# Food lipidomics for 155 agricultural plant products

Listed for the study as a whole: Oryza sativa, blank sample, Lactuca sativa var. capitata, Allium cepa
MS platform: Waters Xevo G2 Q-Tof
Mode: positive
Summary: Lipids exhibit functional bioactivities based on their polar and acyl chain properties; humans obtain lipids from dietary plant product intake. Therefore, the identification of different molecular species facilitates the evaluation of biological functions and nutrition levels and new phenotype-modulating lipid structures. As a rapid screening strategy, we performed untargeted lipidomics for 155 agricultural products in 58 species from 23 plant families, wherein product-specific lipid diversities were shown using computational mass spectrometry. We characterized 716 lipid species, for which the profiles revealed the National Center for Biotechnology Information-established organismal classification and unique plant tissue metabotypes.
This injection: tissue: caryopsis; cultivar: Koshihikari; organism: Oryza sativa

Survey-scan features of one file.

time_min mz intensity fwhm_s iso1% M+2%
7.72 939.741 8.4e2 6 - -
7.72 933.841 6.6e2 8 - -
7.74 986.828 1.7e3 6 - -
7.74 740.686 7.7e2 10 - -
7.74 854.730 7.1e2 6 - -
7.74 972.835 6.5e2 11 - -
7.75 151.097 1.0e3 6 - -
7.75 740.672 8.7e2 14 - -
7.75 444.399 6.1e2 12 - -
7.75 205.087 6.1e2 6 - -
7.77 938.730 1.7e3 9 37 -
7.79 946.773 1.7e3 8 53 38
7.79 847.678 1.7e3 5 54 -
7.79 1070.986 1.0e3 8 - -
7.79 750.669 7.3e2 12 - -
7.79 281.138 6.6e2 7 - -
7.81 959.842 1.6e3 11 - -
7.83 946.754 1.2e3 3 - -
7.83 818.622 9.8e2 5 82 -
7.83 309.220 8.0e2 7 - -
7.83 940.719 7.0e2 5 - -
7.83 845.717 7.0e2 7 - -
7.85 708.636 1.8e3 7 - -
7.85 171.148 9.6e2 15 - -
7.85 883.761 8.8e2 9 - -
7.85 804.710 7.8e2 8 - -
7.85 195.133 6.9e2 9 - -
7.85 427.376 1.6e3 16 39 -
7.85 169.087 1.5e3 18 - -
7.85 709.626 1.4e3 7 - -
7.85 129.103 1.3e3 21 - -
7.85 151.095 8.5e2 13 - -
7.85 193.144 7.6e2 13 - -
7.85 1071.016 6.7e2 20 94 -
7.85 102.093 6.2e2 13 - -
7.87 754.691 1.8e3 8 58 -
7.87 207.160 8.4e2 11 - -
7.87 1071.006 7.2e2 30 89 -
7.88 871.738 1.3e3 5 - -
7.88 209.116 9.1e2 4 - -
7.88 195.101 6.5e2 6 - -
7.89 427.382 1.5e3 29 - -
7.89 943.809 1.4e3 7 - -
7.89 873.690 1.3e3 7 - -
7.89 399.343 1.2e3 19 - -
7.89 722.641 7.3e2 5 - -
7.89 128.107 6.9e2 4 - -
7.89 311.290 6.6e2 7 - -
7.91 255.155 1.2e3 8 - -
7.91 780.695 8.6e2 10 - -
7.91 907.824 7.8e2 7 - -
7.91 157.087 6.1e2 16 - -
7.92 251.189 1.4e3 7 - -
7.92 938.797 1.4e3 5 - -
7.92 951.789 7.5e2 11 - -
7.92 195.129 7.3e2 11 - -
7.92 114.092 6.4e2 13 - -
7.92 156.110 6.2e2 12 - -
7.94 917.686 1.7e3 10 - -
7.94 870.763 1.3e3 5 - -
7.94 171.150 1.1e3 28 - -
7.94 913.731 9.7e2 6 - -
7.94 906.800 9.6e2 7 - -
7.97 964.787 1.1e3 8 - -
7.97 205.085 7.1e2 22 - -
7.99 940.797 1.0e3 11 - -
7.99 182.189 7.2e2 9 - -
8.01 941.762 8.4e2 10 - -
8.03 949.807 1.3e3 12 - -
8.03 932.848 7.4e2 12 - -
8.03 1035.906 7.0e2 7 - -
8.03 995.329 6.3e2 7 - -
8.05 932.806 1.5e3 6 - -
8.05 881.710 1.1e3 7 - -
8.05 823.688 7.8e2 8 - -
8.07 883.736 1.6e3 10 - -
8.07 915.773 1.3e3 9 - -
8.07 197.117 1.0e3 7 - -
8.07 848.762 8.2e2 5 - -
8.07 449.343 8.0e2 27 - -
8.07 444.405 6.1e2 10 - -
8.09 914.793 1.6e3 13 - -
8.09 949.783 1.6e3 12 - -
8.09 708.636 1.4e3 7 - -
8.09 867.654 9.2e2 5 - -
8.09 974.842 8.3e2 6 67 -
8.11 151.097 1.1e3 11 - -
8.11 890.775 8.5e2 8 - -
8.12 807.733 1.2e3 8 - -
8.12 217.105 6.3e2 4 - -
8.13 427.375 1.2e3 17 - -
8.13 807.724 1.0e3 8 - -
8.13 297.245 6.8e2 12 - -
8.13 917.775 6.2e2 6 - -
8.15 941.804 1.5e3 14 - -
8.15 253.143 1.3e3 7 - -
8.15 211.137 1.2e3 9 - -
8.15 972.839 6.5e2 14 - -
8.16 941.787 1.5e3 8 - -
8.16 371.313 1.1e3 14 - -
8.16 260.151 6.9e2 10 - -
8.16 237.172 6.1e2 17 - -
8.18 190.960 1.4e3 37 - -
8.18 1000.848 1.1e3 9 - -
8.18 171.153 8.9e2 26 - -
8.18 751.666 7.3e2 15 - -
8.18 1070.993 6.5e2 18 - -
8.21 1027.866 1.6e3 11 - -
8.21 942.794 1.5e3 10 65 -
8.21 952.837 1.3e3 11 - -
8.21 952.783 1.2e3 11 - -
8.25 953.814 1.9e3 11 - -
8.25 926.783 1.3e3 16 - -
8.25 970.804 1.1e3 8 - -
8.27 1040.623 7.6e2 8 - -
8.27 985.850 7.5e2 14 - -
8.27 151.093 7.3e2 13 - -
8.31 903.750 1.3e3 13 - -
8.34 950.808 1.0e3 14 82 -
8.36 948.855 6.6e2 17 - -
8.36 836.762 6.4e2 7 - -
8.39 946.846 1.8e3 16 - -
8.39 188.959 1.7e3 103 - -
8.39 227.133 1.1e3 18 - -
8.39 169.085 9.3e2 10 - -
8.39 892.793 9.0e2 10 - -
8.39 977.854 7.8e2 6 - -
8.39 420.312 6.3e2 12 - -
8.47 929.807 1.5e3 13 50 -
8.47 947.837 9.7e2 17 - -
8.50 874.944 1.4e3 8 - -
8.54 974.862 7.4e2 12 - -
8.57 970.822 1.4e3 16 73 -
8.57 901.470 1.2e3 8 - -
8.61 798.741 1.0e3 10 - -
8.64 986.840 1.0e3 12 - -
8.64 955.810 9.5e2 14 - -
8.64 195.123 8.6e2 43 - -
8.67 837.787 7.9e2 12 - -
8.70 149.025 1.2e3 14 - -
8.70 151.098 9.0e2 16 - -
8.70 211.134 8.4e2 10 - -
8.70 227.130 7.4e2 10 - -
8.74 972.858 1.6e3 8 - -
8.74 936.812 9.5e2 8 - -
8.77 932.844 1.4e3 10 - -
8.80 958.858 1.9e3 14 - -
8.80 810.757 1.3e3 14 - -
8.80 872.776 1.1e3 10 - -
8.83 948.857 1.1e3 20 - -
8.83 1004.847 9.7e2 20 - -
8.83 948.812 8.8e2 18 - -
8.83 920.829 7.1e2 16 - -
8.83 962.819 6.1e2 12 - -
8.87 873.759 1.4e3 10 - -
8.90 904.383 1.7e3 8 - -
8.90 974.838 1.1e3 12 - -
8.94 988.850 1.7e3 14 - -
8.94 985.858 1.3e3 18 42 -
8.97 955.843 7.5e2 16 - -
9.01 848.788 1.1e3 12 - -
9.01 228.199 1.1e3 22 - -
9.04 690.618 1.2e3 10 - -
9.04 190.958 1.2e3 22 - -
9.04 371.312 7.5e2 8 - -
9.07 279.159 1.5e3 10 - -
9.07 129.102 7.8e2 12 - -
9.07 420.314 7.5e2 14 - -
9.14 873.738 9.7e2 8 - -
9.18 920.798 1.2e3 14 - -
9.18 898.738 1.2e3 17 - -
9.18 950.826 6.2e2 13 - -
9.21 1000.906 8.0e2 17 - -
9.21 1008.892 8.0e2 9 - -
9.21 1001.881 6.7e2 15 - -
9.25 994.686 7.6e2 15 - -
9.28 905.409 1.7e3 8 - -
9.28 986.874 9.8e2 12 72 -
9.28 1046.680 9.0e2 8 - -
9.31 886.793 8.2e2 12 - -
9.31 960.829 6.6e2 10 - -
9.42 976.880 6.1e2 12 - -
9.42 309.225 6.0e2 17 - -
9.44 1044.910 1.6e3 11 70 -
9.44 251.188 1.5e3 77 - -
9.44 1058.928 6.7e2 11 - -
9.46 999.870 1.5e3 12 - -
9.46 895.786 1.2e3 5 - -
9.46 985.886 9.4e2 5 - -
9.46 896.773 9.0e2 7 - -
9.46 102.094 6.7e2 32 - -
9.46 449.338 6.2e2 10 - -
9.48 1046.992 1.1e3 10 - -
9.48 129.105 1.1e3 33 - -
9.48 103.113 1.0e3 36 - -
9.48 929.962 8.0e2 11 - -
9.48 984.877 7.5e2 9 - -
9.48 211.133 6.2e2 10 - -
9.48 1047.944 6.1e2 7 - -
9.51 874.791 1.4e3 7 - -
